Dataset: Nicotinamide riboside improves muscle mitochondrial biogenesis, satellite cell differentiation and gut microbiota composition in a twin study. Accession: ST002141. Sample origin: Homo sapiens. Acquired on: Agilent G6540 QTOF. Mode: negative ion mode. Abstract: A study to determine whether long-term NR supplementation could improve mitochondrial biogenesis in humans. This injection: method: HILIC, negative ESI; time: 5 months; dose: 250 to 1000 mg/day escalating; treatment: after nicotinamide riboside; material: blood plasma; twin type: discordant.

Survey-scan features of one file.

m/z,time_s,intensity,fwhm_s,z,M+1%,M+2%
274.994,700,1.1e3,34,-,-,-
284.993,700,1.1e3,5,-,-,-
652.996,700,1.1e3,32,-,-,-
849.002,700,8.1e2,31,-,-,-
925.008,700,8.0e2,26,-,-,-
664.997,701,1.1e3,18,-,-,-
587.004,701,1.1e3,4,-,-,-
412.998,701,9.3e2,7,-,-,-
288.993,701,8.1e2,4,-,-,-
801.005,701,1.1e3,15,-,-,-
304.993,701,9.6e2,28,-,-,-
781.008,701,9.4e2,4,-,-,-
212.995,701,7.9e2,41,-,-,-
963.008,701,7.7e2,17,-,-,-
536.999,702,1.2e3,50,-,-,-
405.002,702,1.1e3,10,-,-,-
714.995,702,1.0e3,11,-,-,-
789.000,702,9.7e2,9,-,-,-
206.989,702,8.4e2,16,-,-,-
360.992,703,1.2e3,13,-,-,-
743.002,703,1.1e3,50,-,-,-
478.993,703,1.1e3,11,-,-,-
611.000,703,1.0e3,28,-,-,-
669.003,703,1.0e3,25,-,-,-
402.994,703,1.0e3,20,-,-,-
783.006,703,9.6e2,42,-,-,-
927.011,703,8.3e2,26,-,-,-
873.010,703,8.2e2,30,-,-,-
943.007,703,7.6e2,29,-,-,-
607.001,703,1.2e3,53,-,-,-
624.996,703,1.1e3,19,-,-,-
688.999,703,1.1e3,29,-,-,-
722.997,703,1.0e3,24,-,-,-
655.007,703,9.9e2,5,-,-,-
813.007,703,8.3e2,24,-,-,-
282.998,703,7.9e2,9,-,-,-
330.988,704,1.2e3,4,-,-,-
512.999,704,1.1e3,26,-,-,-
602.995,704,1.1e3,7,-,-,-
823.004,704,1.0e3,35,-,-,-
518.997,704,9.8e2,7,-,-,-
272.995,704,8.2e2,26,-,-,-
881.009,704,8.0e2,9,-,-,-
414.997,705,1.2e3,43,-,-,-
446.997,705,1.1e3,23,-,-,-
589.002,705,1.1e3,6,-,-,-
738.996,705,1.0e3,4,-,-,-
354.992,705,1.2e3,6,-,-,-
346.995,705,1.2e3,43,-,-,-
256.988,705,1.2e3,18,-,-,-
652.999,705,1.1e3,24,-,-,-
733.003,705,1.0e3,23,-,-,-
678.997,705,9.9e2,12,-,-,-
594.988,705,9.7e2,10,-,-,-
424.999,705,9.6e2,7,-,-,-
448.992,705,9.1e2,6,-,-,-
798.999,705,8.1e2,6,-,-,-
490.990,706,1.2e3,7,-,-,-
236.981,706,1.0e3,29,-,-,-
364.987,706,9.6e2,10,-,-,-
683.001,706,1.1e3,35,-,-,-
525.000,706,1.1e3,21,-,-,-
691.001,706,1.0e3,26,-,-,-
575.005,706,9.5e2,8,-,-,-
355.000,706,9.5e2,3,-,-,-
258.999,706,8.9e2,6,-,-,-
363.001,706,8.2e2,5,-,-,-
348.993,707,1.1e3,17,-,-,-
917.009,707,9.3e2,18,-,-,-
833.003,707,8.6e2,16,-,-,-
971.007,707,8.3e2,28,-,-,-
777.003,707,8.1e2,17,-,-,-
596.999,708,1.2e3,38,-,-,-
556.995,708,1.1e3,19,-,-,-
280.984,708,1.1e3,9,-,-,-
679.003,708,1.1e3,37,-,-,-
684.998,708,9.6e2,18,-,-,-
278.990,708,9.6e2,22,-,-,-
809.007,708,7.9e2,2,-,-,-
843.004,708,9.5e2,44,-,-,-
791.004,708,8.2e2,18,-,-,-
553.002,708,8.1e2,7,-,-,-
423.003,709,1.1e3,9,-,-,-
582.997,709,1.1e3,31,-,-,-
322.992,709,1.1e3,15,-,-,-
648.999,709,1.1e3,41,-,-,-
436.996,709,1.1e3,10,-,-,-
555.003,709,1.1e3,11,-,-,-
733.008,709,8.2e2,6,-,-,-
991.010,709,8.0e2,38,-,-,-
725.001,709,1.1e3,50,-,-,-
731.001,709,1.0e3,31,-,-,-
340.996,709,9.6e2,5,-,-,-
739.005,710,1.2e3,20,-,-,-
895.005,710,1.1e3,34,-,-,-
717.001,710,1.1e3,56,-,-,-
330.998,710,1.1e3,32,-,-,-
877.008,710,8.7e2,22,-,-,-
520.992,710,8.6e2,7,-,-,-
667.002,710,8.5e2,4,-,-,-
933.009,710,8.5e2,33,-,-,-
751.005,711,1.2e3,73,-,-,-
468.995,711,1.2e3,18,-,-,-
274.991,711,1.1e3,4,-,-,-
723.003,711,1.0e3,23,-,-,-
474.990,711,1.0e3,6,-,-,-
462.999,711,1.0e3,9,-,-,-
803.003,711,9.6e2,57,-,-,-
825.002,711,9.5e2,6,-,-,-
869.014,711,8.9e2,9,-,-,-
480.999,711,1.1e3,6,-,-,-
891.004,711,1.0e3,26,-,-,-
352.987,711,9.8e2,3,-,-,-
829.005,711,9.5e2,13,-,-,-
885.004,711,9.2e2,21,-,-,-
801.004,711,8.8e2,23,-,-,-
821.001,712,1.1e3,6,-,-,-
354.991,712,1.1e3,4,-,-,-
697.001,712,1.1e3,18,-,-,-
773.011,712,8.4e2,6,-,-,-
721.001,712,1.2e3,50,-,-,-
292.987,712,1.1e3,12,-,-,-
478.999,712,9.7e2,15,-,-,-
690.995,712,9.5e2,7,-,-,-
857.003,712,9.3e2,28,-,-,-
997.010,712,7.8e2,21,-,-,-
354.996,713,1.1e3,8,-,-,-
256.986,713,1.0e3,17,-,-,-
815.002,713,9.8e2,21,-,-,-
875.004,713,9.2e2,18,-,-,-
925.004,713,8.9e2,6,-,-,-
306.981,713,8.6e2,2,-,-,-
487.000,714,1.2e3,23,-,-,-
741.005,714,1.1e3,51,-,-,-
384.997,714,9.6e2,6,-,-,-
867.003,714,8.3e2,67,-,-,-
272.999,714,7.8e2,4,-,-,-
334.993,714,1.1e3,26,-,-,-
564.994,714,1.1e3,5,-,-,-
283.000,714,1.1e3,9,-,-,-
855.011,714,9.1e2,10,-,-,-
698.999,714,8.8e2,6,-,-,-
192.991,714,8.3e2,24,-,-,-
849.005,714,8.0e2,24,-,-,-
705.001,715,1.2e3,69,-,-,-
284.998,715,1.0e3,3,-,-,-
289.000,715,9.7e2,12,-,-,-
737.003,715,9.5e2,17,-,-,-
579.003,715,9.1e2,13,-,-,-
799.006,715,9.0e2,24,-,-,-
685.005,715,8.6e2,11,-,-,-
635.000,716,1.2e3,59,-,-,-
540.994,716,1.0e3,3,-,-,-
290.999,716,9.0e2,9,-,-,-
240.992,716,8.1e2,11,-,-,-
297.000,716,1.2e3,3,-,-,-
518.997,716,1.2e3,18,-,-,-
566.993,716,1.2e3,5,-,-,-
650.999,716,1.1e3,39,-,-,-
402.999,716,1.1e3,9,-,-,-
819.002,716,1.0e3,40,-,-,-
760.998,716,1.0e3,7,-,-,-
328.991,716,1.0e3,15,-,-,-
322.995,716,9.9e2,8,-,-,-
366.998,716,9.1e2,7,-,-,-
881.001,716,8.8e2,9,-,-,-
707.012,716,8.0e2,4,-,-,-
646.998,717,1.1e3,57,-,-,-
348.990,717,9.1e2,9,-,-,-
963.009,717,7.7e2,32,-,-,-
504.997,717,1.1e3,2,-,-,-
601.003,717,1.1e3,34,1,48,82
286.980,717,1.1e3,5,-,-,-
352.995,717,1.1e3,12,-,-,-
709.007,717,1.0e3,15,-,-,-
422.998,717,1.0e3,12,-,-,-
380.995,717,1.0e3,22,-,-,-
712.996,717,1.0e3,9,-,-,-
779.005,717,9.6e2,53,-,-,-
690.999,717,9.2e2,14,-,-,-
342.996,718,1.0e3,4,-,-,-
559.000,718,1.0e3,17,-,-,-
312.993,718,1.0e3,15,-,-,-
711.008,718,9.1e2,18,-,-,-
378.993,718,8.8e2,6,-,-,-
298.999,718,8.4e2,10,-,-,-
717.001,719,1.2e3,32,-,-,-
552.999,719,1.2e3,17,-,-,-
676.994,719,1.2e3,6,-,-,-
594.997,719,1.1e3,9,-,-,-
622.993,719,1.0e3,6,-,-,-
362.990,719,1.0e3,9,-,-,-
783.004,719,9.4e2,33,-,-,-
364.993,719,9.1e2,4,-,-,-
979.006,719,8.2e2,34,-,-,-
883.009,719,8.0e2,28,-,-,-
322.992,719,1.1e3,8,-,-,-
302.987,719,1.1e3,7,-,-,-
831.005,719,9.7e2,66,-,-,-
452.994,720,1.1e3,14,-,-,-
448.994,720,1.1e3,10,-,-,-
728.995,720,9.3e2,6,-,-,-
939.004,720,9.1e2,40,-,-,-
841.001,720,8.4e2,30,-,-,-
550.996,720,1.2e3,29,-,-,-
372.999,720,1.1e3,13,-,-,-
362.998,720,9.2e2,4,-,-,-
941.017,720,8.0e2,7,-,-,-
945.003,720,7.7e2,17,-,-,-
557.003,721,1.1e3,8,-,-,-
762.995,721,1.0e3,7,-,-,-
837.010,721,9.3e2,12,-,-,-
821.007,721,8.7e2,22,-,-,-
773.008,721,8.3e2,7,-,-,-
366.991,722,1.1e3,17,-,-,-
348.995,722,1.1e3,5,-,-,-
338.991,722,1.0e3,7,-,-,-
526.999,722,1.0e3,13,-,-,-
893.007,722,8.4e2,34,-,-,-
833.011,722,8.2e2,12,-,-,-
592.998,722,1.2e3,41,-,-,-
462.995,722,1.0e3,13,-,-,-
785.000,722,9.9e2,20,-,-,-
766.998,722,8.8e2,12,-,-,-
887.009,722,7.9e2,4,-,-,-
113.989,722,7.8e2,7,-,-,-
673.002,723,1.2e3,31,-,-,-
262.995,723,1.1e3,13,-,-,-
442.996,723,1.0e3,13,-,-,-
905.007,723,9.2e2,54,-,-,-
260.994,723,8.7e2,7,-,-,-
907.013,723,8.2e2,4,-,-,-
790.999,723,8.0e2,9,-,-,-
781.010,723,7.9e2,3,-,-,-
478.994,723,1.1e3,5,-,-,-
444.995,723,1.1e3,6,-,-,-
530.994,723,1.0e3,7,-,-,-
182.989,723,1.0e3,32,-,-,-
398.991,723,9.5e2,12,-,-,-
266.991,723,9.2e2,23,-,-,-
320.998,723,9.2e2,7,-,-,-
961.009,723,7.6e2,14,-,-,-
418.990,724,1.1e3,9,-,-,-
608.996,724,1.1e3,20,-,-,-
623.000,724,1.0e3,13,-,-,-
468.989,724,9.9e2,7,-,-,-
634.993,724,9.4e2,10,-,-,-
342.995,724,8.9e2,4,-,-,-
896.997,724,7.8e2,7,-,-,-
955.006,724,7.7e2,37,-,-,-
452.999,725,1.2e3,12,-,-,-
461.001,725,1.1e3,7,-,-,-
284.996,725,1.0e3,11,-,-,-
380.999,725,9.9e2,5,-,-,-
250.992,725,8.9e2,4,-,-,-
828.998,725,8.1e2,4,-,-,-
767.011,725,8.0e2,6,-,-,-
568.998,725,1.2e3,21,-,-,-
524.997,725,1.1e3,10,-,-,-
334.988,725,1.1e3,13,-,-,-
669.002,725,1.1e3,17,-,-,-
717.008,725,9.4e2,10,-,-,-
322.996,726,1.2e3,9,-,-,-
661.002,726,1.0e3,54,-,-,-
793.005,726,1.0e3,21,-,-,-
684.998,726,9.9e2,4,-,-,-
791.010,726,9.2e2,4,-,-,-
873.002,726,8.3e2,19,-,-,-
603.002,727,1.2e3,15,-,-,-
479.001,727,1.0e3,9,-,-,-
574.994,727,9.9e2,15,-,-,-
670.998,727,9.7e2,8,-,-,-
692.991,727,8.7e2,6,-,-,-
873.017,727,8.4e2,4,-,-,-
594.991,727,1.2e3,5,-,-,-
807.004,727,1.1e3,24,-,-,-
688.996,727,1.1e3,10,-,-,-
364.997,727,9.5e2,7,-,-,-
310.993,727,8.5e2,17,-,-,-
617.004,728,1.1e3,10,-,-,-
835.009,728,1.0e3,50,-,-,-
799.004,728,9.2e2,17,-,-,-
482.993,728,1.1e3,7,-,-,-
621.003,728,9.6e2,7,-,-,-
291.002,728,9.1e2,5,-,-,-
272.998,728,8.9e2,4,-,-,-
793.014,728,8.1e2,6,-,-,-
719.004,729,1.1e3,18,-,-,-
731.000,729,1.1e3,8,-,-,-
672.997,729,9.9e2,5,-,-,-
837.000,729,8.6e2,3,-,-,-
907.008,729,8.2e2,12,-,-,-
877.003,730,8.0e2,15,-,-,-
465.001,730,1.0e3,4,-,-,-
298.995,730,1.0e3,40,-,-,-
396.998,730,9.0e2,6,-,-,-
620.994,730,8.9e2,5,-,-,-
284.989,730,7.6e2,6,-,-,-
348.995,731,1.1e3,15,-,-,-
320.994,731,1.1e3,6,-,-,-
809.005,731,1.0e3,23,-,-,-
829.011,731,9.6e2,10,-,-,-
859.007,731,9.5e2,27,-,-,-
168.991,731,9.1e2,17,-,-,-
744.994,731,8.9e2,12,-,-,-
749.004,731,1.1e3,68,-,-,-
602.994,731,1.1e3,9,-,-,-
527.001,731,9.9e2,4,-,-,-
660.997,731,9.0e2,6,-,-,-
740.995,731,8.9e2,4,-,-,-
745.005,732,1.0e3,30,-,-,-
611.006,732,9.4e2,6,-,-,-
684.998,732,8.6e2,10,-,-,-
246.999,732,8.5e2,16,-,-,-
619.002,733,1.0e3,9,-,-,-
486.995,733,1.0e3,7,-,-,-
847.007,733,9.2e2,40,-,-,-
446.995,733,1.2e3,17,-,-,-
412.997,733,1.1e3,20,-,-,-
581.005,733,1.0e3,6,-,-,-
278.990,733,8.8e2,7,-,-,-
508.998,734,1.2e3,18,-,-,-
525.001,734,1.1e3,5,-,-,-
415.000,734,1.1e3,14,-,-,-
290.994,734,1.0e3,7,-,-,-
689.006,734,9.6e2,7,-,-,-
682.993,734,8.5e2,6,-,-,-
316.992,734,1.1e3,9,-,-,-
558.990,734,9.9e2,7,-,-,-
380.991,735,9.5e2,6,-,-,-
719.006,735,8.6e2,14,1,52,-
755.008,735,8.6e2,4,-,-,-
330.990,736,9.5e2,5,-,-,-
939.014,736,8.9e2,17,-,-,-
935.007,736,8.2e2,19,-,-,-
943.012,736,8.0e2,6,-,-,-
447.001,736,8.0e2,7,-,-,-
354.996,736,1.1e3,8,-,-,-
520.993,736,1.1e3,9,-,-,-
638.998,736,1.1e3,17,-,-,-
739.010,736,1.0e3,15,-,-,-
328.991,736,9.4e2,4,-,-,-
929.002,736,8.3e2,5,-,-,-
388.995,737,1.2e3,17,-,-,-
404.990,737,9.3e2,7,-,-,-
320.998,737,8.7e2,13,-,-,-
961.014,737,7.7e2,14,-,-,-
461.002,738,1.1e3,7,-,-,-
646.996,738,1.1e3,7,-,-,-
735.011,738,8.7e2,8,-,-,-
590.997,738,1.2e3,38,-,-,-
340.995,738,1.0e3,17,-,-,-
480.994,738,1.0e3,5,-,-,-
765.004,738,9.5e2,10,-,-,-
834.998,738,9.0e2,11,-,-,-
919.004,738,8.2e2,10,-,-,-
971.013,738,7.6e2,12,-,-,-
761.007,739,9.7e2,23,-,-,-
911.007,739,8.5e2,37,-,-,-
660.998,739,7.9e2,4,-,-,-
487.000,739,1.2e3,4,-,-,-
292.987,739,9.1e2,8,-,-,-
274.996,739,9.1e2,10,-,-,-
304.995,739,8.3e2,7,-,-,-
476.993,740,1.2e3,46,-,-,-
584.996,740,9.7e2,4,-,-,-
798.997,740,8.0e2,9,-,-,-
781.006,741,9.8e2,17,-,-,-
462.991,741,9.7e2,6,-,-,-
691.000,741,9.4e2,15,-,-,-
354.996,741,9.2e2,2,-,-,-
240.994,741,8.4e2,8,-,-,-
841.018,741,7.8e2,7,-,-,-
935.003,741,7.7e2,5,-,-,-
494.997,741,1.1e3,11,-,-,-
346.992,741,1.1e3,4,-,-,-
384.992,741,1.0e3,10,-,-,-
498.993,742,1.1e3,10,-,-,-
786.993,742,9.8e2,12,-,-,-
562.993,742,8.7e2,2,-,-,-
903.002,742,8.0e2,9,-,-,-
331.000,743,8.0e2,7,-,-,-
593.002,744,9.3e2,8,-,-,-
726.995,744,9.2e2,4,-,-,-
286.990,744,8.9e2,9,-,-,-
420.998,745,1.2e3,8,-,-,-
247.000,745,1.1e3,5,-,-,-
463.001,745,1.0e3,4,-,-,-
685.004,745,9.9e2,12,1,43,-
683.006,745,9.8e2,11,-,-,-
809.015,745,7.9e2,6,-,-,-
915.005,745,7.7e2,13,-,-,-
835.010,746,8.4e2,7,-,-,-
354.993,747,1.0e3,6,-,-,-
807.013,747,9.0e2,6,-,-,-
508.992,747,1.2e3,9,-,-,-
